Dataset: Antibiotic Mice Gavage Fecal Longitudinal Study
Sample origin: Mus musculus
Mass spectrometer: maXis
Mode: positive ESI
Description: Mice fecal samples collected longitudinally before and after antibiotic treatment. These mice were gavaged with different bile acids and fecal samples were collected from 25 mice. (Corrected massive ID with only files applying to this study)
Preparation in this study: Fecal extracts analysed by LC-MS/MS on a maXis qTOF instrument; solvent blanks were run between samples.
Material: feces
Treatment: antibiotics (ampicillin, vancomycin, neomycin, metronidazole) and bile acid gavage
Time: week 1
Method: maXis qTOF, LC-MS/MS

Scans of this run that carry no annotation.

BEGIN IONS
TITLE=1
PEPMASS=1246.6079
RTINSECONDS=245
480.274 5
498.285 8
568.325 4
597.332 6
598.328 4
633.360 11
651.277 4
651.361 100
652.367 37
653.359 5
END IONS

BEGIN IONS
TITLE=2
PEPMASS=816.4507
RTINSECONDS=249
126.028 8
136.073 11
145.058 5
169.132 5
177.054 10
190.039 5
192.069 6
195.104 5
197.124 11
207.060 6
227.090 8
229.104 7
229.153 100
230.157 21
263.136 6
273.123 7
277.216 6
293.109 18
294.108 8
296.197 15
301.119 8
328.224 6
344.146 6
357.146 7
383.253 5
392.173 13
425.269 35
426.287 8
462.273 12
480.282 6
489.166 5
489.236 20
490.240 7
536.234 5
562.324 5
588.308 10
END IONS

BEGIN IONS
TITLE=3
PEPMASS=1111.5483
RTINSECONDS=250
147.059 6
163.041 6
195.102 7
207.065 9
208.058 10
217.081 5
304.114 6
315.165 6
316.077 6
333.094 6
336.116 6
336.171 7
366.182 6
381.103 7
439.363 6
462.266 35
463.270 22
480.221 6
480.273 78
481.280 25
482.254 12
498.223 9
498.283 100
499.289 45
500.284 7
512.261 7
516.298 28
517.291 6
538.285 7
596.263 10
597.198 5
651.356 7
812.690 6
1031.587 9
1032.653 8
1111.544 6
END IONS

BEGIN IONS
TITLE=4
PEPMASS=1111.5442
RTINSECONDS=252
204.084 5
207.060 7
208.059 4
210.070 5
251.063 4
263.127 5
264.080 4
325.712 4
422.086 4
462.267 62
463.209 6
463.264 13
480.276 89
481.278 21
482.270 7
489.275 5
498.287 100
499.296 21
500.299 9
509.160 4
516.299 18
518.304 5
575.246 4
596.257 9
597.265 5
598.221 5
603.357 4
651.285 4
761.254 5
812.890 5
1031.585 10
1032.583 8
1108.888 4
1111.555 4
END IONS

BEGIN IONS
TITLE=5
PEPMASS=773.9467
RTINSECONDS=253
126.019 4
462.267 20
463.269 4
480.275 100
481.280 29
482.276 8
498.287 19
499.293 6
516.294 10
END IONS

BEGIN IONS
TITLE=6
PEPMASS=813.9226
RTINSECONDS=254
137.063 6
149.020 5
192.060 8
207.066 6
208.066 6
211.091 4
235.168 4
241.160 5
265.083 4
288.120 4
299.038 4
303.019 4
303.050 6
316.084 6
337.260 5
356.266 7
371.124 5
443.144 7
462.261 34
463.270 17
464.270 8
480.168 4
480.279 100
481.282 45
482.275 15
498.290 49
499.294 19
500.287 8
513.296 4
514.278 7
516.299 23
517.304 9
518.313 5
526.259 4
584.211 5
686.154 4
END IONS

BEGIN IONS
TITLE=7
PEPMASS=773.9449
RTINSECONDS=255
126.021 6
337.250 5
462.268 22
463.266 7
480.277 100
481.280 30
482.279 5
498.281 21
499.289 8
516.300 7
END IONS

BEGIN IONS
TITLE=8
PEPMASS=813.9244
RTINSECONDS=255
163.060 4
177.055 8
193.086 5
207.055 6
207.073 6
208.075 7
254.074 4
263.145 6
277.213 6
295.225 11
337.250 5
338.257 7
355.269 4
381.295 5
462.269 53
463.259 16
464.271 5
473.199 5
480.273 100
481.290 14
482.281 9
496.276 9
498.285 53
499.285 15
500.295 6
516.309 20
517.287 8
532.286 5
554.257 5
588.291 5
812.341 7
END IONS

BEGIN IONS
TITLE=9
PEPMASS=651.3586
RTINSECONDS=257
167.071 22
177.054 100
178.055 11
207.067 5
229.158 8
231.064 23
248.129 10
264.117 7
265.154 49
266.157 9
311.174 9
339.171 11
341.184 12
342.185 7
359.192 10
367.116 6
369.181 12
377.206 6
385.126 4
386.128 5
387.191 7
452.256 5
END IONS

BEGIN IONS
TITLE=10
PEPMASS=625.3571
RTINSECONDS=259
125.096 4
413.308 6
415.969 4
475.990 4
477.996 7
540.004 11
558.021 4
622.029 100
623.034 35
END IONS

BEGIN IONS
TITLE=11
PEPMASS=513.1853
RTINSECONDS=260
126.021 16
145.027 26
149.059 5
159.116 6
161.132 4
177.054 100
178.058 11
208.063 5
209.132 8
213.163 5
227.141 4
227.177 5
335.234 4
337.256 6
353.253 4
462.259 7
END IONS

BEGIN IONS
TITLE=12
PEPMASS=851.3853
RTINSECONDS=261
147.044 4
177.055 100
178.057 8
207.062 5
235.142 26
236.146 9
261.125 4
265.154 85
266.160 14
411.189 54
412.195 20
441.196 56
442.206 15
443.204 5
END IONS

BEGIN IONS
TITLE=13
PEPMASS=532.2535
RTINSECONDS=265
116.069 5
119.083 5
159.119 4
169.102 7
177.053 8
179.033 66
186.125 10
198.123 5
220.063 4
228.132 8
235.095 4
240.141 5
300.107 4
314.210 100
315.214 23
341.249 5
355.188 26
356.180 7
356.221 27
357.222 6
373.202 22
374.197 7
387.251 11
490.245 7
END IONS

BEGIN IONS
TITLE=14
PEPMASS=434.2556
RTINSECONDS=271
88.041 5
91.055 5
121.100 5
131.049 12
151.036 8
153.017 44
154.018 8
157.100 6
163.110 5
187.149 4
191.071 5
257.080 100
258.084 12
277.209 5
END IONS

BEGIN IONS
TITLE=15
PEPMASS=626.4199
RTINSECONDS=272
109.033 7
149.059 11
153.091 9
181.047 13
181.086 7
182.082 8
185.131 6
187.073 9
191.070 18
199.154 7
199.176 7
209.081 7
211.008 7
216.139 12
227.137 9
227.181 7
237.113 8
257.078 7
333.091 8
333.941 7
359.143 7
366.147 7
371.266 8
414.969 7
462.276 7
477.002 9
478.993 8
513.339 8
541.011 20
542.007 9
559.019 9
622.026 10
622.976 9
623.033 100
624.035 68
626.423 15
END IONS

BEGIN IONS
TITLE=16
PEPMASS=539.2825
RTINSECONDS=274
148.004 100
149.097 5
150.001 7
171.117 4
173.135 4
187.146 4
211.150 4
229.155 5
337.253 9
338.243 4
359.235 9
377.245 5
395.256 34
396.250 6
413.267 21
414.270 12
484.248 25
485.252 14
502.212 4
502.260 16
503.259 11
520.272 11
537.245 4
END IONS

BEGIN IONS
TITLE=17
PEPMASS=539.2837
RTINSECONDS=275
131.083 5
135.119 7
137.098 5
147.117 5
148.004 100
151.074 5
157.100 5
173.130 4
177.055 5
183.115 4
210.138 4
212.150 5
213.158 5
251.174 5
319.244 7
325.263 5
337.251 8
359.226 6
395.255 17
396.259 7
413.189 4
413.261 24
414.274 5
484.252 15
485.211 4
485.251 9
502.259 18
520.262 9
END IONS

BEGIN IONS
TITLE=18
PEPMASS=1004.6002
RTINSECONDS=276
116.067 6
190.048 5
213.127 6
225.075 4
229.151 32
230.158 7
233.160 6
261.162 23
263.140 6
279.222 4
287.094 6
318.074 5
337.253 13
374.243 69
375.251 12
376.257 4
429.121 4
453.187 4
462.267 48
463.267 16
465.260 6
473.220 4
480.281 40
481.278 7
482.276 5
489.307 100
490.314 25
492.312 5
498.286 20
499.243 4
516.290 14
538.267 8
539.281 5
583.168 4
END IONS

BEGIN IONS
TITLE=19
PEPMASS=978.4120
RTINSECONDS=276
126.020 7
130.048 9
148.059 37
173.117 5
177.053 10
190.046 5
207.065 19
208.071 6
229.150 6
277.222 5
295.224 5
337.252 20
338.258 5
416.242 5
442.276 11
460.299 16
461.296 6
462.268 100
463.131 7
463.175 5
463.269 33
464.269 7
466.288 16
467.290 6
480.276 68
481.273 20
482.291 5
498.287 21
499.291 5
499.312 6
500.294 5
516.297 17
517.045 5
517.285 6
520.252 6
574.203 6
END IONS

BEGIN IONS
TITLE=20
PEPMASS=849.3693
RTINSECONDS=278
147.042 41
148.046 4
177.054 100
178.060 10
190.048 5
213.131 4
248.121 13
265.148 4
282.180 14
291.064 4
308.217 6
323.051 6
323.093 27
326.235 7
395.253 4
411.190 31
412.196 5
413.274 16
414.277 5
422.151 6
437.172 7
439.185 88
440.188 23
441.201 4
446.261 4
480.250 5
557.226 10
585.219 52
586.221 11
587.238 13
615.228 20
616.239 21
END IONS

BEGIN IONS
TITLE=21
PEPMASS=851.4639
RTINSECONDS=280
141.104 8
147.045 13
169.097 16
177.055 50
178.059 20
190.044 10
207.063 16
213.130 8
235.111 6
235.142 7
245.184 13
274.117 8
282.180 33
292.132 16
308.222 10
323.090 14
326.229 9
411.204 22
413.273 100
414.274 23
439.189 37
440.190 17
460.219 6
536.253 8
573.301 9
579.289 9
579.381 6
585.218 13
586.224 9
607.287 18
615.227 14
616.234 8
692.385 10
703.359 7
721.383 9
851.467 29
END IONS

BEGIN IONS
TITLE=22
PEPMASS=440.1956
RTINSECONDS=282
93.066 5
109.101 4
120.079 4
130.047 5
135.115 4
145.028 33
173.094 4
173.130 5
177.054 100
178.054 16
179.107 4
248.128 5
265.156 9
292.203 4
301.178 5
319.190 19
422.159 7
438.296 4
END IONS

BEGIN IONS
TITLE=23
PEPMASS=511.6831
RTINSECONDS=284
106.066 30
116.069 8
120.085 9
134.024 6
160.041 100
161.046 9
174.061 9
177.053 32
184.067 17
191.078 13
197.129 6
201.071 6
202.068 8
233.164 6
255.109 6
271.207 7
287.199 9
307.106 9
311.210 6
315.193 12
324.138 40
331.075 8
331.182 7
333.087 57
333.214 6
334.092 13
335.226 7
363.142 8
381.167 12
397.310 16
410.182 6
413.269 8
438.242 9
480.273 9
486.208 7
491.315 8
END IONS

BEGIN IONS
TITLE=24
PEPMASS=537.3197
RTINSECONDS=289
85.027 33
93.067 4
108.014 4
109.102 7
126.021 53
135.118 4
144.101 24
145.104 5
149.124 4
153.123 5
161.129 4
162.110 9
173.129 8
177.053 4
205.196 9
215.179 6
223.205 19
251.204 5
268.227 8
269.209 7
287.219 31
288.224 7
312.265 4
325.234 15
353.237 6
354.234 4
358.207 20
359.210 9
376.209 9
401.194 20
411.320 13
412.303 100
413.304 11
537.315 52
END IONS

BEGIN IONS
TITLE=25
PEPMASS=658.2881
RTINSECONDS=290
95.087 9
126.023 5
137.060 5
138.070 6
142.140 5
151.073 100
163.110 6
175.074 24
175.155 6
177.055 24
189.100 6
190.046 8
191.070 6
191.103 24
193.088 7
197.133 5
205.125 16
206.126 7
207.176 7
219.177 8
247.097 9
257.158 8
276.128 7
283.173 6
291.085 5
293.209 6
318.161 6
332.189 14
339.231 12
344.188 12
357.242 13
482.253 12
484.313 6
542.283 6
576.283 5
640.290 6
END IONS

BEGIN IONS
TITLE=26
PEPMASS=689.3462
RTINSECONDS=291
86.068 5
113.063 5
120.076 6
126.023 27
143.103 4
146.031 4
146.061 31
174.026 7
174.053 24
175.054 6
177.056 6
181.053 6
184.069 6
188.037 5
188.071 5
189.092 5
192.064 100
193.068 7
211.153 5
219.106 7
271.170 4
279.234 5
287.052 5
287.203 4
288.165 4
297.147 5
319.231 8
337.249 9
338.252 5
429.247 6
462.271 24
463.276 5
480.269 10
481.272 6
686.346 5
687.373 5
END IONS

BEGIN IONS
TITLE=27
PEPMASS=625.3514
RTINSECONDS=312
130.048 8
331.951 6
393.970 7
475.994 5
477.985 5
540.003 14
622.027 100
623.032 25
625.343 9
END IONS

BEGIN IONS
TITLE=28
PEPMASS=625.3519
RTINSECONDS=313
331.954 5
393.970 4
455.984 4
477.983 7
540.001 12
541.005 7
558.002 5
622.031 100
623.033 29
625.351 8
END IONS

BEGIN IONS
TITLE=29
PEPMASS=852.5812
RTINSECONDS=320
89.056 6
161.131 6
169.052 6
177.053 12
185.064 6
191.057 6
196.102 5
207.067 14
213.128 6
229.151 12
263.231 6
278.218 5
290.214 8
299.135 6
326.239 5
344.277 6
361.188 5
361.236 6
361.283 72
362.287 21
379.292 100
380.300 28
381.303 7
392.210 5
399.153 6
411.209 5
469.202 5
518.327 5
537.168 5
555.325 5
585.229 5
847.360 6
END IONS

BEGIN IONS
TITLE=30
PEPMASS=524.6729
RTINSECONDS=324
106.062 8
114.036 14
122.026 7
160.041 100
161.047 6
162.040 7
184.072 5
191.080 9
201.063 12
208.110 8
213.074 4
214.074 4
217.061 5
259.072 11
265.135 7
267.148 5
287.085 4
293.136 5
333.089 39
334.097 5
334.117 5
349.288 4
350.118 5
367.292 7
488.316 10
506.328 7
507.333 5
END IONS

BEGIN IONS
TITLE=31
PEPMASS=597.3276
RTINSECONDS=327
116.072 8
117.074 9
126.020 8
142.034 4
165.088 5
175.103 8
188.141 5
210.090 53
211.089 12
228.100 7
238.040 5
238.085 100
239.086 10
256.093 32
262.125 4
323.071 4
323.175 37
324.185 8
325.177 5
351.170 14
352.165 5
378.148 4
436.259 6
END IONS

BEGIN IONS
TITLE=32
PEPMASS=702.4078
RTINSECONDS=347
95.087 7
174.090 5
187.135 5
207.065 4
229.150 8
243.151 8
271.141 4
287.175 12
333.180 100
334.179 22
337.246 7
446.269 7
474.262 20
END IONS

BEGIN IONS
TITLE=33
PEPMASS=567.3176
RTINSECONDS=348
86.095 12
116.068 6
151.078 4
170.099 5
187.147 4
198.090 57
199.094 13
226.086 100
227.089 19
229.153 6
283.176 4
339.168 6
END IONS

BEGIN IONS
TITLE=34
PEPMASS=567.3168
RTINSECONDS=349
86.097 4
93.071 5
98.975 4
116.068 9
123.121 4
124.044 6
151.071 13
152.079 4
153.069 6
165.083 5
171.110 6
180.035 5
184.157 4
191.095 5
192.048 4
198.089 66
199.134 4
211.110 5
217.085 4
219.144 4
226.085 100
227.085 27
230.159 8
279.185 5
300.120 5
302.172 4
311.175 10
321.156 5
339.162 19
380.071 5
390.305 6
424.276 4
565.352 4
END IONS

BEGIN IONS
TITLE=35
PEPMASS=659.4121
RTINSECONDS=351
109.104 7
113.093 6
137.092 7
139.111 5
156.086 6
176.109 7
183.098 6
187.080 5
194.071 6
199.016 11
203.146 6
205.156 9
207.107 5
217.027 6
217.190 6
227.112 5
230.158 6
261.142 8
275.200 6
293.210 7
299.170 5
299.201 7
315.193 6
321.270 7
364.137 6
435.186 7
455.284 6
481.332 9
483.325 5
487.333 5
501.277 7
530.303 7
546.420 6
629.259 5
659.410 100
END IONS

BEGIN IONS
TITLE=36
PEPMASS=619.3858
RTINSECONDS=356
141.096 10
151.068 8
166.093 6
177.164 9
179.138 6
191.107 9
213.124 6
213.173 7
247.937 8
249.938 6
270.977 6
287.949 6
289.938 10
291.942 6
297.226 6
299.152 6
331.946 10
351.957 14
354.938 9
367.155 6
373.970 12
391.978 8
393.972 24
407.340 6
413.971 6
415.970 14
425.350 9
426.351 6
443.310 8
455.987 16
476.000 24
477.985 36
478.966 8
540.006 100
558.018 32
617.334 7
END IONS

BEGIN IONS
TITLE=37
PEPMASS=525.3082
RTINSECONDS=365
116.074 4
184.075 100
185.078 21
199.181 5
269.163 63
270.164 9
297.160 15
298.162 7
523.362 4
END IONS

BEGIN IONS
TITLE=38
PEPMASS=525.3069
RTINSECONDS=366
116.069 5
135.112 5
184.075 100
185.078 20
229.141 5
269.165 23
297.162 8
298.158 5
END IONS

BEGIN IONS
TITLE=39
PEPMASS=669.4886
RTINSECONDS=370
95.086 3
109.092 3
133.046 2
133.065 3
133.095 3
135.083 3
147.040 3
151.009 3
165.090 7
184.070 3
199.020 3
213.960 3
245.179 3
257.005 3
267.105 3
269.073 3
273.186 3
281.238 3
294.130 3
306.282 2
336.215 3
355.230 3
367.727 3
375.205 3
381.314 2
391.239 3
443.342 3
452.208 3
493.332 4
495.326 4
548.380 3
669.490 100
END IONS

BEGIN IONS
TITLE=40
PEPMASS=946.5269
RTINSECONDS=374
116.070 14
229.155 48
263.137 100
264.139 14
287.174 12
315.168 61
316.170 15
384.230 13
412.223 58
428.255 35
438.240 24
456.247 34
462.241 73
463.241 38
497.307 15
499.296 11
525.306 57
541.335 32
542.355 15
551.312 14
569.332 75
570.341 25
575.328 11
577.297 66
578.302 41
603.317 33
604.311 18
640.366 18
641.356 14
672.375 14
684.404 23
716.402 45
717.409 38
718.388 18
831.466 40
832.473 14
END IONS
